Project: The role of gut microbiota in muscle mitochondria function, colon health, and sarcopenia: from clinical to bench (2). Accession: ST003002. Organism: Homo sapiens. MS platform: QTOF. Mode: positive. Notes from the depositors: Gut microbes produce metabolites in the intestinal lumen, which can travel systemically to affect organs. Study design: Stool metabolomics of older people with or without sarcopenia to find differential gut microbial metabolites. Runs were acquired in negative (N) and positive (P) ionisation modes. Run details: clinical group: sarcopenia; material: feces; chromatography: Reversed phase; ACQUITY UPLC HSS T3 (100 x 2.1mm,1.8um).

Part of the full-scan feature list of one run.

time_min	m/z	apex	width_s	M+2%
1.94	219.112	9.5e2	13	-
1.94	342.151	5.7e2	13	-
1.94	271.164	4.4e2	8	-
1.94	337.141	4.3e2	4	-
1.94	200.091	3.2e2	4	-
1.94	307.165	3.1e2	7	-
1.94	283.130	3.1e2	6	-
1.94	81.070	2.7e2	7	-
1.95	255.134	1.3e3	6	-
1.95	134.097	9.8e2	3	-
1.95	200.035	6.8e2	4	-
1.95	218.116	5.6e2	4	-
1.95	236.128	5.3e2	26	-
1.95	357.202	4.3e2	3	-
1.95	304.121	3.8e2	4	-
1.95	96.961	3.1e2	4	-
1.96	198.044	1.5e3	4	-
1.96	241.155	1.1e3	4	-
1.96	226.116	7.0e2	6	-
1.96	264.131	6.5e2	2	-
1.96	273.029	6.2e2	3	-
1.96	220.097	5.9e2	9	-
1.96	390.653	5.3e2	10	-
1.96	288.156	4.6e2	7	-
1.96	274.176	4.5e2	2	-
1.96	359.192	4.1e2	3	-
1.96	221.128	3.2e2	3	-
1.96	353.172	2.7e2	4	-
1.97	291.171	7.7e2	5	-
1.97	82.065	4.7e2	5	-
1.97	69.515	4.2e2	13	-
1.97	141.005	4.1e2	7	-
1.97	331.188	4.0e2	4	-
1.97	237.097	3.9e2	2	-
1.97	306.134	3.8e2	12	-
1.97	240.087	3.1e2	5	-
1.98	240.124	7.2e2	11	-
1.98	240.138	4.5e2	4	-
1.98	143.118	4.4e2	4	-
1.98	260.091	1.2e3	5	-
1.98	184.108	1.2e3	3	-
1.98	164.107	1.1e3	6	-
1.98	332.149	8.3e2	7	-
1.98	260.159	7.3e2	5	-
1.98	112.990	3.4e2	3	-
1.98	269.186	3.1e2	3	-
1.98	255.084	3.1e2	2	-
1.99	70.065	1.6e3	14	-
1.99	304.164	9.1e2	3	-
1.99	287.160	5.8e2	11	-
1.99	84.045	4.7e2	7	-
1.99	108.081	4.5e2	4	-
1.99	339.157	3.3e2	4	-
2.00	264.125	7.7e2	4	-
2.00	116.070	6.6e2	18	-
2.00	317.180	5.4e2	7	-
2.00	111.044	5.1e2	13	-
2.00	169.085	4.0e2	7	-
2.00	140.071	3.7e2	4	-
2.00	282.141	3.3e2	9	-
2.00	321.145	3.0e2	5	-
2.02	278.102	1.6e3	4	-
2.02	355.186	1.2e3	4	-
2.02	156.113	1.1e3	3	-
2.02	118.086	7.8e2	4	-
2.02	451.177	6.2e2	5	-
2.02	448.203	5.4e2	4	-
2.03	212.090	1.5e3	3	-
2.03	211.109	1.5e3	3	-
2.03	144.102	1.4e3	4	-
2.03	279.133	1.3e3	7	-
2.03	190.107	9.3e2	3	-
2.03	172.097	8.3e2	4	-
2.03	235.143	8.2e2	6	-
2.03	142.086	6.9e2	5	-
2.03	256.126	6.8e2	3	-
2.03	170.996	6.4e2	4	-
2.03	218.113	4.2e2	2	-
2.03	351.156	4.1e2	2	-
2.03	200.022	3.5e2	14	-
2.03	332.217	3.0e2	2	-
2.03	281.108	2.8e2	2	-
2.03	126.091	5.5e2	8	-
2.03	261.144	4.7e2	6	-
2.03	262.108	3.4e2	7	-
2.04	313.176	1.4e3	4	-
2.04	258.170	6.0e2	4	-
2.04	341.170	5.2e2	3	-
2.04	289.125	3.8e2	3	-
2.04	330.163	3.1e2	3	-
2.05	235.107	6.4e2	7	-
2.05	345.201	6.1e2	5	-
2.05	223.107	3.5e2	3	-
2.05	212.127	3.5e2	4	-
2.05	260.128	3.4e2	3	-
2.05	222.075	2.8e2	4	-
2.05	294.138	2.7e2	7	-
2.06	84.081	1.3e3	5	-
2.06	251.139	1.2e3	5	-
2.06	128.107	1.2e3	3	-
